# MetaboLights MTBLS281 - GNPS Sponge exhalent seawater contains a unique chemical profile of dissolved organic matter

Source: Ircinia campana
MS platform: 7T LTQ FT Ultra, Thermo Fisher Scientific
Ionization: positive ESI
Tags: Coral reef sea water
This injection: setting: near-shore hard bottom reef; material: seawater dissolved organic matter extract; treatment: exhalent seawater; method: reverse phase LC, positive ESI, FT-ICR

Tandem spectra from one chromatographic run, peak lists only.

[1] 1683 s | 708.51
606.839 32
607.399 128
663.244 999
690.338 56
691.246 33

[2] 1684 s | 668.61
490.372 196
505.192 216
515.166 314
540.338 295
541.309 217
578.383 304
607.709 240
609.424 217
624.374 258
625.242 208
631.698 390
641.431 297
650.343 994
651.175 999

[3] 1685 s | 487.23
367.294 999
368.365 237
407.262 288
408.427 72
428.140 94
442.162 75
443.215 270
444.165 152
445.174 74
446.139 74
459.363 103
468.211 165
469.238 538
470.198 186

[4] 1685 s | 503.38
192.910 197
356.258 130
425.357 122
443.126 149
445.222 122
457.031 199
458.059 146
459.262 240
460.041 226
467.391 134
475.305 180
485.204 948
486.176 523
487.215 999

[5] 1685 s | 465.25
385.310 999
402.979 51
406.192 62
419.179 116
420.116 85
421.187 102
422.061 77
429.119 69
436.101 51
437.202 53
438.178 52
446.179 224
447.209 370
448.217 250

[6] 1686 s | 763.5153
361.258 192
393.387 187
485.406 168
556.327 145
575.449 143
591.227 149
613.164 145
635.413 155
667.496 158
703.263 181
719.397 343
727.222 490
744.575 312
745.221 999

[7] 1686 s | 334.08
272.129 176
273.028 91
274.186 77
275.066 105
287.126 94
288.034 145
289.232 194
290.167 215
291.075 127
305.102 120
306.217 290
315.141 417
316.218 999
317.233 192

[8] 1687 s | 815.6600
463.382 58
505.349 89
527.162 63
553.412 59
669.313 67
687.393 186
725.329 119
757.352 999
773.375 181
775.425 61
797.362 170
797.884 90
799.857 201
806.055 59

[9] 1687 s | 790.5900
355.009 269
356.066 257
413.304 276
453.419 296
473.094 304
632.473 344
644.471 363
665.231 297
731.975 258
744.288 514
746.271 308
754.129 678
772.199 999
777.033 398

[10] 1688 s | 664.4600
496.327 51
551.300 252
552.247 440
607.297 515
608.193 999
646.336 30

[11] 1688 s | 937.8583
453.174 217
540.259 220
554.958 403
556.655 240
717.566 451
733.655 326
758.344 303
823.703 236
855.330 242
893.378 221
901.143 517
919.279 999

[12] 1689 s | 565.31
385.344 999
389.100 101
405.163 67
437.394 70
465.072 965
503.440 100
504.206 71
507.330 116
519.018 78
521.257 152
529.354 93
546.340 177
547.278 572
548.286 215

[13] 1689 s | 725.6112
270.949 99
431.125 999
473.093 240
521.531 104
583.481 75
657.240 123
663.152 87
679.450 101
681.282 82
683.246 185
689.144 137
690.338 83
707.386 383
708.065 95

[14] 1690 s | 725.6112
309.372 193
370.948 180
378.100 225
431.201 999
432.223 865
446.208 168
453.368 210
486.240 359
507.149 282
682.479 501
683.476 253
691.122 224
708.116 415
708.664 187

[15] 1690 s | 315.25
185.001 198
240.992 999
255.121 80
257.076 60
259.088 80
269.253 100
271.136 88
272.265 88
273.075 81
274.255 59
287.070 141
288.247 71
297.105 453
298.138 173

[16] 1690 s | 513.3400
217.012 98
241.045 209
295.240 448
441.207 999
442.274 251
454.228 121
467.146 122
468.123 128
469.252 188
470.218 231
477.131 128
485.313 261
495.212 785
496.210 256

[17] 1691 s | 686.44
262.238 174
501.145 173
530.595 186
559.321 365
566.363 173
598.284 280
640.516 364
641.462 198
642.412 226
643.334 405
650.464 585
667.541 593
668.522 999
669.604 200

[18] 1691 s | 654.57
322.326 310
338.733 338
352.190 266
371.160 281
383.261 999
384.333 852
435.039 290
481.694 258
527.196 333
595.474 265
610.508 375
626.278 327
636.240 874
637.151 630

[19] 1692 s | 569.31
424.209 167
429.290 173
441.446 244
486.420 163
501.215 179
510.170 206
523.216 241
524.159 204
525.295 337
526.316 403
533.423 238
541.218 153
551.164 999
552.263 451

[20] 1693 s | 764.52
342.279 262
367.263 248
442.031 260
450.110 388
470.286 337
614.306 371
663.393 373
691.980 445
696.443 253
702.854 354
720.322 469
745.799 583
746.396 999
747.194 343

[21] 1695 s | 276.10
176.092 106
190.123 107
216.067 175
217.008 139
218.168 184
230.112 436
232.170 173
234.101 156
246.212 128
248.054 240
257.136 194
258.059 999
259.070 290
261.160 111

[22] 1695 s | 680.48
389.114 297
422.864 241
518.885 201
553.648 199
563.447 473
608.310 240
621.319 356
622.447 206
624.375 269
635.346 282
644.934 320
661.682 537
662.374 374
663.194 999

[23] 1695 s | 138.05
56.040 143
68.984 42
94.915 50
95.954 265
96.957 999
108.983 58
109.944 398
111.053 101
117.085 35
120.101 150
121.111 104
124.842 49
130.957 88

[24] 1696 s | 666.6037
400.419 240
520.704 355
587.328 273
606.250 281
607.692 366
609.315 628
610.303 929
621.350 230
622.499 268
623.329 254
635.296 268
648.191 735
648.805 999
649.515 299

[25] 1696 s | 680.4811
492.191 424
535.069 416
553.401 585
555.069 513
622.199 378
623.317 496
634.900 776
635.482 473
638.509 373
639.600 513
645.077 602
662.572 437
663.320 644
664.200 999

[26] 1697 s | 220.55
161.915 169
174.022 136
174.961 204
176.037 181
177.015 203
178.080 332
179.078 317
191.145 173
192.152 252
193.053 133
202.136 794
203.045 999
204.089 509
205.108 160

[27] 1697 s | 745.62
357.181 271
491.426 185
508.336 192
545.408 189
613.576 207
617.177 368
663.371 350
684.716 207
701.827 232
709.172 174
717.253 293
727.069 999
727.862 262
728.403 208

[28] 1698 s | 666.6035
377.297 301
547.361 258
583.546 271
608.487 460
609.536 266
611.580 279
623.283 432
625.108 280
638.747 281
639.436 346
644.058 258
649.275 999
649.988 283
650.492 532

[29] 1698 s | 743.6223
357.159 97
361.055 125
413.060 111
479.247 100
546.258 119
577.594 106
664.225 116
676.749 198
685.121 188
697.498 162
699.355 210
707.365 103
724.931 178
725.515 999

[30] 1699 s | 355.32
295.226 81
296.202 59
313.217 999
314.226 689
331.130 280
332.016 165
337.135 53
338.168 38

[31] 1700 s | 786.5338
416.162 52
417.225 35
513.544 47
582.532 51
607.273 129
610.538 50
663.326 999
684.244 40
726.501 59
728.441 55
740.577 61
744.415 38
768.268 86
769.420 46

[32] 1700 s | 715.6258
383.244 98
549.150 110
551.319 84
569.461 193
570.788 157
586.885 85
588.360 168
615.889 111
636.202 93
654.933 108
657.292 349
685.700 96
697.223 999
698.351 300

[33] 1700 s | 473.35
327.244 47
405.260 44
413.233 983
415.151 38
427.006 52
428.192 65
429.197 109
430.228 125
431.224 999
440.905 38
446.152 57
454.289 74
455.212 358
456.147 152

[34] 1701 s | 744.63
355.258 137
402.076 128
423.295 124
581.533 155
617.359 381
622.052 117
670.442 133
673.888 189
686.514 216
688.389 143
708.393 125
716.828 152
726.022 192
726.576 999

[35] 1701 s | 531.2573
357.348 31
411.336 999
412.338 221
427.316 68
443.143 46
451.291 370
452.194 77
471.276 34
487.298 66
488.344 35
500.112 37
512.225 81
513.222 160
514.119 65

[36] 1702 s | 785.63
387.253 190
489.449 287
657.191 311
665.425 185
682.859 298
683.559 179
701.216 355
724.655 226
725.442 221
739.047 149
743.405 999
749.449 261
757.370 228
767.419 227

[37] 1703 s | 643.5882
427.196 179
492.300 227
505.278 176
572.152 215
575.285 292
583.232 214
584.455 169
585.172 274
597.000 243
599.358 393
600.334 315
607.452 174
625.296 999
626.319 244

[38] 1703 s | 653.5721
355.268 175
371.077 152
383.310 488
389.364 177
401.068 359
430.469 202
509.290 190
525.358 301
594.406 156
595.191 265
608.166 387
609.467 190
635.351 999
636.239 357

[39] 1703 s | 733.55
281.098 225
429.450 369
439.285 243
563.150 236
605.457 706
659.448 370
677.449 305
687.255 674
689.413 230
698.515 246
703.525 248
715.274 999
716.500 286
717.583 218

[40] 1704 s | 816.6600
357.225 131
390.134 150
410.010 137
442.154 128
491.298 125
516.476 114
613.535 185
686.132 103
699.162 208
726.663 365
757.492 164
758.405 999
769.478 180
798.416 539

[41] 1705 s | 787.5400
608.349 181
659.214 346
660.433 90
663.172 127
664.101 999
664.658 276
685.371 70
705.111 76
713.555 95
725.632 209
727.640 74
729.388 249
745.355 88
769.236 188

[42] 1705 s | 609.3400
427.239 31
429.325 999
433.347 33
463.142 45
476.969 42
537.373 30
549.454 32
553.291 35
563.415 55
564.831 42
581.342 31
590.400 31
591.139 167
592.508 49

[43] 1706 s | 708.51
607.335 129
663.293 999
664.067 34
691.331 36

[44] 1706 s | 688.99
499.365 161
553.073 179
561.290 170
569.127 152
621.220 158
625.387 196
626.199 174
642.363 220
645.477 330
647.142 160
652.403 296
660.318 392
670.319 977
671.167 999

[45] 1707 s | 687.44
355.081 284
357.349 242
359.107 231
512.201 349
551.173 283
559.412 650
560.357 563
615.133 334
625.017 267
643.425 561
651.400 288
659.344 362
668.646 787
669.383 999

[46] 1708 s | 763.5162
371.225 468
438.387 275
480.180 443
613.255 339
627.085 642
635.475 529
662.217 317
663.301 531
664.481 417
719.141 321
725.980 324
727.142 285
745.264 999
747.306 390

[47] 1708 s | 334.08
271.161 131
272.086 149
274.154 125
275.185 137
287.101 145
288.182 317
289.175 186
290.281 170
302.210 132
305.057 159
306.248 187
315.065 591
316.172 999
317.095 199

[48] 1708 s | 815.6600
484.215 176
490.409 104
493.328 98
658.861 98
687.178 139
724.949 142
725.465 359
751.354 113
757.528 999
773.383 688
775.110 289
787.315 101
797.122 179
797.685 131

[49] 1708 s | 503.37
193.081 159
441.380 170
444.305 158
445.059 195
459.273 494
460.352 160
461.311 303
467.260 148
471.210 174
475.210 182
485.175 808
486.137 319
487.253 999
503.371 283

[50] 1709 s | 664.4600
551.215 275
552.217 400
607.345 646
608.234 999

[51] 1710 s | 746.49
410.071 266
515.534 108
521.172 107
566.376 121
613.372 146
663.462 999
688.309 152
700.159 215
702.388 429
708.534 112
724.650 136
727.755 268
728.600 141
729.315 217

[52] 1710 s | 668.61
365.376 283
466.355 366
521.481 216
524.952 225
537.385 399
570.574 258
608.423 191
622.219 374
624.137 531
632.240 514
641.103 273
650.194 999
651.032 843
651.846 302

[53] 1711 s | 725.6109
409.973 60
413.344 78
419.290 58
431.023 999
449.025 63
474.530 92
579.454 62
589.362 80
597.555 73
679.395 67
680.686 58
683.159 92
689.474 88
707.192 255

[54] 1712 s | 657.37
327.163 236
390.975 249
413.320 311
529.407 407
577.617 197
595.046 229
597.220 201
610.691 375
611.479 336
612.198 277
613.254 198
638.526 506
639.446 999
640.609 232

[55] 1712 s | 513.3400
241.131 328
295.248 557
357.226 111
413.190 117
441.234 858
451.186 117
453.250 151
454.167 165
469.143 173
470.389 156
485.340 160
486.161 168
495.201 999
496.213 539

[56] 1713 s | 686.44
324.309 218
427.369 250
432.794 237
509.610 485
627.489 410
639.347 249
640.358 273
644.068 313
650.062 461
658.208 360
667.400 479
668.350 999
669.258 402
672.310 243

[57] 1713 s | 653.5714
201.070 183
383.125 804
390.319 200
474.290 982
474.815 211
495.252 340
527.426 270
583.609 196
595.522 218
610.012 242
618.436 646
636.254 999
636.836 297
637.370 228

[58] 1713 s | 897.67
386.173 276
437.423 494
457.297 353
500.332 302
521.315 632
577.357 647
625.217 516
664.139 395
760.898 340
824.508 319
851.071 258
853.458 249
855.170 350
879.283 999

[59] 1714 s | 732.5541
397.226 93
434.074 145
443.986 98
478.340 101
498.017 94
541.175 145
614.735 126
644.134 117
675.107 140
686.626 130
688.517 182
692.058 94
714.289 999
715.165 275

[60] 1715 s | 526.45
175.222 54
192.914 80
210.103 127
228.181 999
281.200 102
452.313 39
466.130 46
468.272 65
481.134 50
482.335 94
483.165 82
497.282 39
508.186 245
509.188 241

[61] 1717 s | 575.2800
429.090 38
447.120 58
455.407 999
456.427 180
471.387 54
487.258 75
495.329 330
496.409 55
531.427 84
532.187 61
533.275 54
556.287 59
557.295 198
558.231 57

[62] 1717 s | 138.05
55.977 222
58.956 32
82.984 49
95.914 282
96.884 999
107.037 50
107.932 66
110.126 752
116.944 139
120.100 365
120.949 480
124.039 202
128.030 49
129.020 236

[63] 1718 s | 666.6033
522.206 308
539.143 174
553.173 249
602.495 596
603.419 182
607.368 239
609.255 400
610.172 854
622.372 324
625.430 419
639.322 193
643.051 170
648.407 999
649.216 586

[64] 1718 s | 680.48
350.365 399
473.302 808
523.702 338
608.988 344
621.338 639
634.456 339
636.229 374
636.958 402
643.574 407
645.207 567
653.140 600
662.037 999
662.657 585
663.417 641

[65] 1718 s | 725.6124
408.026 109
431.130 999
432.065 621
448.703 89
450.266 120
472.134 164
474.375 142
646.279 89
680.271 139
682.156 137
684.157 153
691.437 89
708.179 283
709.383 160

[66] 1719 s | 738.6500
395.978 254
448.354 434
460.988 268
480.223 241
552.148 426
579.326 234
610.299 311
622.513 229
637.440 258
695.207 304
708.504 232
710.594 310
719.934 412
720.539 999

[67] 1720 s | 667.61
386.113 404
396.234 334
501.437 446
507.346 488
579.418 341
608.056 436
609.527 368
623.371 299
624.376 551
631.397 868
639.189 341
649.049 999
649.614 856
652.424 338

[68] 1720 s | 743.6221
327.263 128
397.475 102
468.114 100
500.766 110
509.494 95
515.489 111
579.635 115
639.172 104
650.981 127
697.468 180
699.474 110
725.543 999
728.247 94
731.658 216

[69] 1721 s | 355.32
295.184 76
296.209 63
313.261 999
314.195 513
331.066 265
332.125 142
337.127 53

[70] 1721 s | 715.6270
449.419 348
479.360 381
587.493 711
595.379 559
611.352 412
622.766 356
634.310 395
635.337 534
657.330 922
671.082 662
672.275 533
679.524 645
697.143 999
697.884 456

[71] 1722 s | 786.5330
431.320 66
489.433 71
551.944 56
607.192 127
663.310 999
683.338 44
683.867 47
702.487 84
744.166 76
744.680 58
750.213 51
768.650 251
769.639 68
786.533 164

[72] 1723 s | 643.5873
387.286 169
483.298 208
515.185 389
556.160 160
569.484 158
575.547 192
581.338 180
582.303 339
583.162 157
599.236 245
615.240 343
625.343 999
626.191 160
634.261 191

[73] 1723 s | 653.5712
215.106 229
229.132 167
327.182 181
355.137 133
369.207 231
383.330 962
401.263 292
473.312 999
593.231 163
609.401 204
610.197 228
617.283 214
625.380 305
635.276 736

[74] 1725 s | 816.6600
332.785 230
427.419 94
519.222 240
562.104 126
642.168 116
683.971 89
684.490 101
726.433 96
758.523 999
772.646 147
774.312 254
798.000 122
798.555 213
800.499 311

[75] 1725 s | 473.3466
345.206 57
413.261 999
415.188 45
427.278 31
429.029 65
429.801 43
431.210 980
445.201 51
446.312 34
453.274 31
454.254 35
455.205 237
456.309 110

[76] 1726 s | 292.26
166.003 45
178.025 60
219.132 999
232.219 56
233.248 98
246.172 78
247.201 73
248.204 75
249.199 59
250.159 68
264.219 95
265.190 58
274.135 488
275.063 189

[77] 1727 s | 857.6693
495.217 322
545.289 237
549.279 244
603.258 267
667.324 268
725.180 999
725.772 261
729.210 234
773.499 277
811.234 268
815.256 591
815.852 303
829.412 245
835.886 264

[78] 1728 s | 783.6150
436.987 132
466.900 108
567.591 121
611.074 182
656.245 123
659.673 187
671.565 117
703.846 114
708.817 108
729.786 159
739.376 347
747.536 217
765.359 999
766.177 182

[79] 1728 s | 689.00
368.188 222
385.170 184
389.232 180
475.348 185
561.202 210
601.312 190
629.451 398
643.224 298
643.867 194
645.318 248
659.406 187
660.362 186
670.391 999
671.436 734

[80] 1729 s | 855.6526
335.677 80
383.155 39
388.979 47
456.477 41
679.043 58
784.463 60
790.400 55
799.501 43
809.547 67
810.618 41
811.494 139
832.605 73
837.489 267
855.663 999

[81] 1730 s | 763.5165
321.216 229
417.222 230
433.397 257
581.321 272
613.311 556
635.218 260
675.548 219
695.217 328
702.442 311
725.404 173
728.048 172
744.714 178
745.332 999
746.392 227

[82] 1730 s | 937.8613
453.403 505
467.133 896
495.666 567
557.337 610
649.327 410
794.829 446
891.888 607
893.616 999
895.847 468
919.594 906

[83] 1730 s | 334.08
271.118 130
272.123 117
274.158 109
275.089 141
287.203 172
288.140 290
289.209 279
290.142 185
291.224 109
305.138 289
306.217 224
315.260 535
316.144 999
317.095 316

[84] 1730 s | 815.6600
393.237 89
426.376 109
511.319 120
532.080 150
560.645 98
653.351 111
687.327 189
725.364 292
747.563 131
757.347 999
773.380 562
796.747 137
797.294 101
798.062 128

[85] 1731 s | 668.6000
315.196 187
429.148 215
509.009 177
567.446 171
580.336 199
581.486 159
596.589 183
607.605 222
622.211 267
624.292 325
625.320 453
626.292 229
650.150 999
650.898 200

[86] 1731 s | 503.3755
192.932 199
207.100 94
343.310 102
444.221 153
445.105 182
458.238 89
459.131 218
460.192 201
461.141 169
475.419 107
476.322 123
485.201 999
486.146 282
487.170 991

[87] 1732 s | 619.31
239.040 32
419.258 47
499.352 999
499.864 63
500.399 145
539.362 186
540.377 36
601.215 106

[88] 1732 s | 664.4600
489.205 32
551.274 333
552.250 471
607.236 821
608.305 999
645.995 123
647.354 80

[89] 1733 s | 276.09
188.047 141
190.120 124
206.105 122
216.124 171
217.075 125
218.170 177
230.114 207
231.027 123
232.044 221
233.125 163
248.142 243
257.127 318
258.127 999
259.205 224

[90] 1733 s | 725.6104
217.161 67
317.237 106
414.504 79
428.953 65
431.070 999
445.494 198
449.096 135
597.359 165
657.424 90
679.162 201
681.122 80
682.740 105
706.995 165
707.568 98

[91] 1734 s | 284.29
87.967 320
101.932 438
115.961 272
172.199 166
186.178 191
225.108 166
228.219 214
240.116 235
241.203 180
242.292 299
256.184 415
257.202 195
266.188 999
267.181 525
